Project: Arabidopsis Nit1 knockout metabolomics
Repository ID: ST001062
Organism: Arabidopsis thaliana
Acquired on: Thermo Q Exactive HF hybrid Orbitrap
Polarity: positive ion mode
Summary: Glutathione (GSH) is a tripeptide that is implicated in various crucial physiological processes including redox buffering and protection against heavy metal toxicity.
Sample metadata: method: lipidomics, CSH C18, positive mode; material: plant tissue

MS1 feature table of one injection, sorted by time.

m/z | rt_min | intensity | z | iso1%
909.528 | 7.26 | 9.1e5 | - | -
864.524 | 7.26 | 8.5e5 | - | -
841.931 | 7.26 | 7.9e5 | - | -
785.555 | 7.26 | 5.2e5 | - | -
840.971 | 7.28 | 1.2e6 | - | -
784.549 | 7.28 | 1.1e6 | - | -
856.550 | 7.28 | 9.6e5 | - | -
870.567 | 7.28 | 8.9e5 | - | -
828.692 | 7.29 | 2.2e6 | 1 | 47
850.598 | 7.29 | 2.0e6 | 1 | 46
871.731 | 7.29 | 1.3e6 | - | -
978.753 | 7.29 | 1.1e6 | 1 | 28
426.304 | 7.29 | 1.0e6 | - | -
857.552 | 7.29 | 9.3e5 | - | -
593.277 | 7.29 | 8.5e5 | 1 | 32
813.564 | 7.29 | 6.8e5 | - | -
998.744 | 7.29 | 5.9e5 | - | -
873.039 | 7.29 | 5.8e5 | - | -
749.689 | 7.30 | 7.5e5 | - | -
1045.776 | 7.30 | 5.5e5 | - | -
425.802 | 7.31 | 1.8e6 | - | -
868.646 | 7.31 | 9.1e5 | 1 | 63
697.630 | 7.31 | 5.4e5 | 1 | 43
882.644 | 7.32 | 4.0e6 | 1 | 52
620.577 | 7.32 | 1.9e6 | 1 | 47
704.617 | 7.32 | 1.2e6 | 1 | 54
816.724 | 7.32 | 1.2e6 | 1 | 68
840.646 | 7.32 | 8.8e5 | - | -
765.691 | 7.32 | 6.7e5 | 1 | 64
904.626 | 7.32 | 5.7e5 | 1 | 65
736.624 | 7.32 | 5.5e5 | 1 | 39
279.152 | 7.33 | 6.5e5 | - | -
805.684 | 7.34 | 1.7e6 | 1 | 65
413.267 | 7.34 | 1.4e6 | - | -
920.717 | 7.34 | 8.0e5 | - | -
720.631 | 7.34 | 7.5e5 | 1 | 57
141.001 | 7.36 | 4.3e6 | 1 | 7
216.095 | 7.36 | 9.4e5 | - | -
160.023 | 7.36 | 5.9e5 | - | -
214.074 | 7.36 | 5.6e5 | - | -
